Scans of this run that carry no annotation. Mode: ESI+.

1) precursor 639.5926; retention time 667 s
ProductMz	int
90.9780	65
158.9577	43
214.1241	42
226.9478	42
232.0943	52
240.8906	45
243.9388	65
265.9588	43
266.9721	47
269.0927	47
283.2630	50
301.1506	53
330.9749	57
367.3599	50
375.1959	51
381.2204	72
397.1198	41
536.5657	57
554.2827	45
558.7416	44
569.3083	100
570.3596	59
571.3359	51
573.3447	49
595.4326	57
601.3922	42
637.4371	50
637.5027	47

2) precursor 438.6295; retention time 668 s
ProductMz	int
99.0758	52
109.0985	59
135.0013	42
151.9700	50
167.0350	60
186.2225	51
214.2454	86
215.2497	50
242.2840	100
243.9329	47
260.3112	49
265.9657	44
305.1556	46
316.1560	47
319.1631	42
337.3510	47
371.8318	49
391.1913	46
397.3708	47
406.7693	44
418.1722	50
422.4398	51
435.2690	43
436.2035	47
436.2335	44
437.1015	43

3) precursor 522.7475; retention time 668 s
ProductMz	int
90.9743	12
134.0897	16
142.9352	12
184.8922	42
215.0892	16
270.3149	35
275.1055	13
282.3199	11
320.8572	12
357.2303	15
361.7079	14
377.1606	13
389.8639	13
409.2691	14
425.3349	12
441.1833	13
455.3138	100
456.3185	63
456.8313	11
461.4410	12
464.4891	11
492.8281	16
502.0937	16
503.3084	14
519.8310	17
520.4526	11
520.5750	37
520.8272	15

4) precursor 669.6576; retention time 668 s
ProductMz	int
122.0937	28
124.0487	24
153.0560	24
207.0983	46
226.9516	51
232.1219	25
260.0865	29
264.2697	25
265.9611	25
282.2722	24
283.2633	32
284.2664	28
311.2961	55
313.3040	22
337.2265	26
362.9317	37
427.2492	25
430.9181	48
498.9009	39
537.9130	25
541.3481	28
640.4659	29
643.7228	22
647.5498	29
666.9869	56
667.4053	100
667.4790	27
667.9874	32

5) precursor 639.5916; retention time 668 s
ProductMz	int
137.0596	59
140.0361	57
150.1214	61
208.1287	58
226.9497	54
228.1469	55
261.1304	72
283.2657	62
357.2039	55
359.2148	55
364.9352	59
388.8808	64
407.2108	65
429.3327	69
430.9172	69
441.3045	73
499.9116	80
503.2446	84
505.8591	55
557.4123	58
569.3141	100
570.3196	61
574.3273	57
583.6388	74
606.8947	61
619.4133	57
636.5016	62
637.2223	58

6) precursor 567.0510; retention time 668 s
ProductMz	int
90.9762	22
109.0673	17
126.0645	17
136.1090	20
155.0861	25
158.9636	32
159.9679	17
205.1542	22
226.9501	84
265.9527	22
284.3092	23
294.9474	34
362.9266	100
363.1283	20
364.9276	19
375.2118	17
430.9173	72
435.2814	19
452.2089	17
468.5415	17
480.4685	23
483.1850	31
483.2200	22
564.3835	28
564.6083	29
565.1671	19
565.2766	32
565.3537	33

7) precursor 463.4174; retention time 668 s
ProductMz	int
90.9762	36
127.1502	45
149.0205	38
158.9620	55
182.8952	36
224.9396	37
226.9519	87
252.8728	56
255.9510	32
275.1583	31
276.1625	29
283.2567	35
289.1812	30
294.9408	35
300.2264	28
374.2105	47
377.2070	42
393.2077	100
394.2139	52
396.2169	37
419.3120	40
422.7742	31
434.3397	34
460.3219	41
460.5269	28
461.2744	30
461.3214	89
461.3726	36

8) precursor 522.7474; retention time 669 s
ProductMz	int
158.9680	10
184.8837	15
185.0434	9
218.9202	10
221.1334	11
232.9959	17
253.0564	12
270.3167	25
272.6986	9
293.1668	10
317.1404	10
327.2001	12
375.0271	10
388.8493	19
426.1808	10
445.6749	10
455.3129	100
456.3170	21
456.8412	11
457.3227	18
509.3648	10
519.2745	9
519.5329	11
520.3292	18
520.4042	13
520.5780	35
520.8187	10
521.1735	11

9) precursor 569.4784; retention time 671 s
ProductMz	int
137.1085	24
146.1019	26
157.0970	24
158.9676	28
195.0122	27
215.0512	33
226.9526	80
241.1071	26
254.2908	31
268.2993	24
282.3178	26
284.2018	23
294.9352	39
316.1312	26
349.0980	24
362.9238	100
371.2489	28
415.2276	24
417.1760	24
428.6775	31
430.9188	87
497.9117	24
503.4410	26
508.5700	27
510.5506	24
566.6374	25
567.3784	35
567.4342	40

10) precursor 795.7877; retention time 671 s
ProductMz	int
129.9860	36
136.1155	39
173.0749	42
209.0425	39
226.9464	38
227.1472	45
239.2509	48
252.8664	40
253.8894	55
285.2123	38
315.1556	36
320.8742	42
366.1386	48
375.2812	38
397.2845	37
439.4981	36
456.2968	41
475.3196	36
497.3117	63
498.3231	66
525.2864	39
539.3126	100
540.3234	42
541.3378	36
598.3425	38
781.6169	44
793.4558	59
793.5373	74

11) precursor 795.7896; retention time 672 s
ProductMz	int
165.0912	30
226.9510	100
247.2062	25
261.1556	28
273.2173	24
313.2752	35
361.2306	25
363.9128	30
365.2577	28
370.2444	25
380.2884	32
430.4209	26
441.2911	25
447.2461	29
497.3073	30
498.3100	96
537.9258	32
539.3165	76
545.1812	24
592.5429	25
594.4396	24
633.5349	24
660.8047	52
720.8348	24
727.4559	60
731.5473	25
791.0443	24
793.5464	53

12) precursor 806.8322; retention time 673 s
ProductMz	int
158.9701	2
167.1066	3
181.0509	3
229.1422	2
243.0965	2
244.7784	2
263.2304	3
313.2781	9
349.2832	3
415.1567	3
425.1760	9
467.3688	4
468.3683	3
497.3071	10
498.3029	4
519.3674	2
537.3087	3
537.9191	2
555.3155	5
569.3257	7
576.5078	2
651.3963	2
653.4111	4
669.4354	5
681.4185	100
682.4293	12
741.4609	3
793.5438	6

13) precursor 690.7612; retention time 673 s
ProductMz	int
116.0704	37
129.0483	36
158.9661	43
189.1632	41
191.1441	31
195.0951	36
226.9470	56
234.1843	30
238.9059	36
271.0796	100
287.1437	31
294.9471	29
318.2531	32
327.1093	30
345.2751	37
352.9816	30
408.9624	35
421.8861	36
441.2953	30
456.2321	34
474.4247	49
621.4042	42
644.4486	31
657.3519	35
665.1131	36
674.9291	30
687.3713	48
687.4514	42

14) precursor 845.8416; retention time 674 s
ProductMz	int
133.9812	58
145.1006	51
216.9253	65
221.9533	49
226.9624	52
228.2009	53
242.9857	52
257.1011	48
300.2122	51
301.2058	49
362.2601	52
362.9287	86
392.2697	56
400.2065	50
403.2452	49
410.3731	57
413.2752	48
428.2897	55
443.8572	59
455.3036	73
472.9440	66
498.8349	56
578.8699	59
611.8052	50
623.3683	85
759.5517	80
843.3476	52
843.5052	100

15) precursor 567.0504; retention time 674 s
ProductMz	int
122.0929	18
130.1628	16
137.1060	14
141.1613	16
158.9634	45
226.9512	57
229.0761	16
261.2265	21
265.9514	15
282.3095	16
294.9384	17
311.1660	14
362.9227	76
365.1704	15
430.9121	100
432.9345	16
494.1003	23
503.3242	15
507.5602	16
512.5840	17
526.3054	14
527.2932	14
527.3787	14
528.4758	16
563.8608	20
564.3645	23
565.3508	34
565.5250	14

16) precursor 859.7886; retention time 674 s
ProductMz	int
92.0324	40
226.9528	35
281.0806	33
294.9472	25
313.2613	26
340.2730	27
357.1357	25
362.9231	46
411.2150	25
415.1460	27
429.2554	26
438.5009	50
439.5061	59
440.8860	27
441.2977	78
455.2724	25
470.3341	28
566.8838	29
624.8614	26
727.4904	28
794.5460	30
795.5581	100
796.5757	44
796.8022	29
796.9932	27
831.5042	32
855.4726	26
855.7112	26

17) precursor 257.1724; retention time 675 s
ProductMz	int
90.9761	84
138.0417	100
142.1178	59
189.0428	82
192.1632	75
197.0760	65
239.1427	94
254.1489	62
255.1809	70

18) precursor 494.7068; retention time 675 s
ProductMz	int
149.0219	11
158.9613	20
187.0511	14
226.9493	100
242.2914	11
243.2493	10
294.9322	11
298.8793	11
342.3754	10
362.9305	11
413.1213	10
424.2100	10
424.2720	10
428.2236	10
437.2379	10
447.2148	11
448.3323	11
453.3341	10
455.3110	42
456.3145	31
463.2626	11
464.3595	11
489.6785	13
491.3026	11
491.8117	12
492.2939	11
492.3811	12
492.5486	10

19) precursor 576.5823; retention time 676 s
ProductMz	int
119.0821	10
175.0959	9
182.1341	9
199.1624	9
251.0472	46
251.9871	9
254.2790	9
265.9651	12
306.1498	10
307.1082	76
308.1147	21
363.1717	62
419.2320	39
420.2304	15
475.2979	99
476.2964	22
477.3036	11
492.5482	10
498.5680	10
503.1410	9
520.3544	100
521.3563	55
521.4370	10
522.3633	10
573.4063	12
573.4755	12
574.4315	13
574.9080	9

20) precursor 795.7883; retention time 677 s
ProductMz	int
226.9517	39
227.1956	21
231.1918	16
232.9102	19
313.2777	14
320.8637	19
321.2380	17
322.2980	17
352.2455	15
439.3163	16
472.4029	15
475.3284	14
497.3042	40
498.3217	15
524.8287	15
539.3182	100
540.3365	21
541.3228	16
593.8139	29
599.3198	17
642.4297	18
662.7855	15
690.5541	20
725.5003	17
727.4613	30
728.4437	14
755.3129	16
793.5583	27

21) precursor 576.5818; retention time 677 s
ProductMz	int
130.1583	7
214.1240	8
238.9520	9
242.2789	9
247.0247	8
251.0440	35
282.3159	12
307.1085	64
308.1077	8
329.0481	8
353.0488	7
363.1703	100
364.1739	29
381.2046	9
419.2276	20
475.2937	88
476.2947	30
490.5109	8
492.5511	14
511.2556	9
518.4291	8
520.3533	60
521.3543	15
522.3677	8
523.3577	8
531.1086	9
573.8493	9
574.5103	8

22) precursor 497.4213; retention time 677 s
ProductMz	int
158.9590	20
223.1255	9
226.9503	61
227.9643	11
228.9525	12
242.2820	15
243.2492	9
265.9554	9
271.3131	8
295.9490	9
336.8097	9
362.9251	40
364.2620	9
365.2652	8
405.4453	10
408.4395	8
430.9030	9
432.9200	8
455.3098	46
456.3156	23
457.3143	9
463.7937	10
494.3033	9
494.5632	100
495.1442	8
495.2645	14
495.3009	8
495.5670	90

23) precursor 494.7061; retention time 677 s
ProductMz	int
142.0585	26
149.0241	29
151.1320	31
158.9626	34
164.8969	26
187.0375	25
202.9171	23
226.9486	100
231.1071	24
232.9102	28
243.2896	32
257.2859	23
270.3218	22
271.3229	23
294.9375	24
299.9190	22
307.1920	33
343.1231	22
362.9208	74
365.1131	23
377.1830	26
409.1757	23
447.3501	24
455.3109	52
457.3149	36
457.3520	22
463.7722	22
492.5487	47

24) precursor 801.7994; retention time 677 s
ProductMz	int
145.1029	42
158.9693	62
226.9492	98
258.9802	56
272.1232	47
277.1779	42
319.9128	44
357.1956	40
362.9239	100
362.9872	56
397.2186	42
402.9333	41
430.9198	70
442.9184	52
463.3481	42
466.2178	43
525.8168	42
550.3125	45
690.5563	64
691.5605	44
757.5839	43
772.9619	42
797.5518	53
797.5689	62
798.5692	62
798.8809	50
799.4821	58
800.0511	42

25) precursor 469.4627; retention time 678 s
ProductMz	int
128.1437	55
186.0567	33
195.1176	40
200.9467	38
217.1071	44
265.9684	74
299.1033	36
315.1765	42
329.1688	62
333.9461	36
345.1461	44
349.1869	40
396.1729	35
398.1912	40
399.2957	33
403.1614	35
427.2798	31
428.9778	34
430.1242	37
453.4066	39
455.1877	33
466.3987	50
466.5254	100
466.8242	43
467.2434	66
467.2929	47
467.5479	58

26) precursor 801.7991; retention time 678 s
ProductMz	int
136.1293	36
226.9475	100
234.9006	26
244.0912	28
279.1926	28
293.1970	34
337.1826	28
353.2137	28
355.1984	26
357.1660	27
362.9536	32
386.2483	37
393.3070	30
430.9248	55
465.9090	30
498.8919	44
566.8795	36
573.2496	27
662.3049	31
669.4876	34
702.5926	31
734.5953	35
756.4297	28
797.7463	27
798.0161	28
798.6211	34
799.3937	28
799.4870	99

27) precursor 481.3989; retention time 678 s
ProductMz	int
127.1434	27
128.1505	23
141.1589	27
158.9627	31
174.9355	23
216.9166	24
249.0085	21
254.1365	29
254.2792	30
256.2972	24
271.1561	25
324.1118	23
333.7135	29
341.4045	21
359.1239	20
392.2147	27
420.2086	28
441.2968	100
441.3651	31
442.2974	50
450.9443	27
459.2464	25
478.3291	21
479.2848	25
479.3261	28
479.4132	21

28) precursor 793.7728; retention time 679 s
ProductMz	int
183.1339	23
226.9448	20
239.2317	18
243.0825	19
251.2394	20
252.8744	21
257.1549	20
278.1391	20
300.8932	21
304.9705	19
319.2253	34
353.2542	20
385.1706	29
497.3058	100
498.3143	33
537.0903	19
537.3006	93
538.3080	36
607.4566	22
611.2777	24
631.4866	25
657.4736	19
704.5121	22
711.7444	21
722.5844	27
723.5021	19
790.1428	21
790.5455	20

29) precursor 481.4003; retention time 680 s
ProductMz	int
127.1431	22
149.0186	22
158.9649	20
188.1000	30
223.0481	22
242.2756	20
256.2591	21
276.1652	32
303.0971	26
313.2854	21
339.2126	20
345.1750	38
350.0269	24
379.2567	24
383.1218	27
435.3964	20
438.3448	27
441.2919	100
442.2148	29
442.2980	22
443.3349	21
449.2845	27
455.2972	22
471.6590	20
478.3214	23
479.2468	32
479.5342	26
481.3997	60

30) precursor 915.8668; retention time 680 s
ProductMz	int
182.9673	7
223.0540	6
226.9535	12
252.9732	7
266.9684	7
287.6932	7
295.1894	7
300.8912	6
327.0094	11
329.1670	11
377.1865	7
467.0038	7
469.3253	100
470.3255	27
471.2908	7
471.3353	6
472.3506	8
481.5577	7
487.3517	6
494.5676	9
510.3603	6
515.3075	6
545.1388	6
600.3962	8
616.2809	6
634.8702	6
836.5478	7
844.5831	7

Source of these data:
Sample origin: Cyanobacteria
Acquired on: maXis
Preparation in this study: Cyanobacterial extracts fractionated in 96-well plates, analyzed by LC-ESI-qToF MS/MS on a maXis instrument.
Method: LC-ESI-qToF MS/MS, maXis
Title: Cyanobacteria
MassIVE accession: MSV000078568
